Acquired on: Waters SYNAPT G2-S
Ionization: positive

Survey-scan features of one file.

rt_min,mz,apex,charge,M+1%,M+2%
3.71,173.079,7.8e2,-,-,-
3.77,305.098,2.5e3,-,-,-
3.77,158.962,9.5e2,-,-,-
3.77,124.956,5.9e2,-,-,-
3.77,115.040,3.7e2,-,-,-
3.85,497.125,2.5e3,-,-,-
3.85,199.181,2.3e3,-,-,-
3.85,271.152,1.6e3,-,-,-
3.85,455.187,1.0e3,-,-,-
3.85,487.119,4.1e2,-,-,-
3.91,407.131,2.5e3,-,-,-
3.91,273.075,2.4e3,-,-,-
3.91,326.195,2.1e3,-,-,-
3.91,410.145,8.9e2,-,-,-
3.91,225.124,6.9e2,-,-,-
3.91,150.915,5.2e2,-,-,-
3.91,282.221,4.6e2,-,-,-
3.91,201.092,4.1e2,-,-,-
3.91,424.131,3.6e2,-,-,-
3.96,291.132,1.1e3,-,-,-
3.96,114.971,9.4e2,-,-,-
3.96,193.052,4.8e2,-,-,-
3.96,381.115,4.4e2,-,-,-
4.04,233.013,1.3e3,-,-,-
4.04,136.931,1.3e3,-,-,-
4.04,261.112,1.2e3,-,-,-
4.04,471.183,1.1e3,-,-,-
4.04,223.132,1.0e3,-,-,-
4.04,459.124,8.7e2,-,-,-
4.04,179.065,7.3e2,-,-,-
4.04,187.127,5.4e2,-,-,-
4.04,235.060,2.6e2,-,-,-
4.10,364.059,1.5e3,-,-,-
4.10,333.131,1.4e3,-,-,-
4.10,329.215,1.1e3,-,-,-
4.10,523.252,7.7e2,-,-,-
4.10,149.907,4.5e2,-,-,-
4.10,101.941,4.2e2,-,-,-
4.10,135.993,3.7e2,-,-,-
4.18,140.069,2.5e3,1,18,-
4.18,473.198,2.5e3,-,-,-
4.18,221.115,2.4e3,-,-,-
4.18,457.203,1.7e3,-,-,-
4.18,135.081,1.3e3,-,-,-
4.18,341.157,5.4e2,-,-,-
4.18,467.151,3.7e2,-,-,-
4.18,110.977,3.5e2,-,-,-
4.24,413.140,2.1e3,-,-,-
4.24,149.097,1.9e3,-,-,-
4.24,219.064,1.4e3,-,-,-
4.24,227.126,8.8e2,-,-,-
4.24,237.108,6.2e2,-,-,-
4.24,138.990,6.1e2,-,-,-
4.32,118.065,1.8e3,-,-,-
4.32,247.132,1.7e3,-,-,-
4.32,275.126,1.6e3,-,-,-
4.32,261.109,8.8e2,-,-,-
4.32,353.158,7.5e2,-,-,-
4.32,143.086,7.2e2,-,-,-
4.32,251.091,6.2e2,-,-,-
4.32,219.102,5.5e2,-,-,-
4.32,477.172,5.4e2,-,-,-
4.38,370.221,2.1e3,-,-,-
4.38,138.055,5.4e2,-,-,-
4.38,235.170,3.9e2,-,-,-
4.38,299.145,3.5e2,-,-,-
4.44,449.139,2.4e3,-,-,-
4.44,229.087,2.4e3,-,-,-
4.44,451.153,2.0e3,-,-,-
4.44,177.128,1.1e3,-,-,-
4.44,275.088,9.5e2,-,-,-
4.44,325.163,6.0e2,-,-,-
4.52,356.242,1.8e3,-,-,-
4.52,147.117,1.6e3,-,-,-
4.52,309.166,1.6e3,-,-,-
4.52,233.152,1.6e3,-,-,-
4.52,301.161,1.4e3,-,-,-
4.52,211.132,1.3e3,-,-,-
4.52,175.112,1.3e3,-,-,-
4.52,387.161,1.2e3,-,-,-
4.52,125.987,1.1e3,-,-,-
4.52,189.127,8.0e2,-,-,-
4.52,179.918,7.4e2,-,-,-
4.52,223.906,6.0e2,-,-,-
4.52,161.132,5.7e2,-,-,-
4.52,291.157,4.8e2,-,-,-
4.57,209.928,9.5e2,-,-,-
4.57,181.072,5.1e2,-,-,-
4.57,237.935,5.0e2,-,-,-
4.57,431.134,4.0e2,-,-,-
4.65,235.132,1.7e3,-,-,-
4.65,151.112,5.0e2,-,-,-
4.65,217.121,4.2e2,-,-,-
4.65,270.911,4.2e2,-,-,-
4.65,111.969,4.1e2,-,-,-
4.65,307.860,3.8e2,-,-,-
4.65,305.100,3.8e2,-,-,-
4.65,477.136,2.6e2,-,-,-
4.71,291.120,1.6e3,-,-,-
4.71,183.116,1.6e3,-,-,-
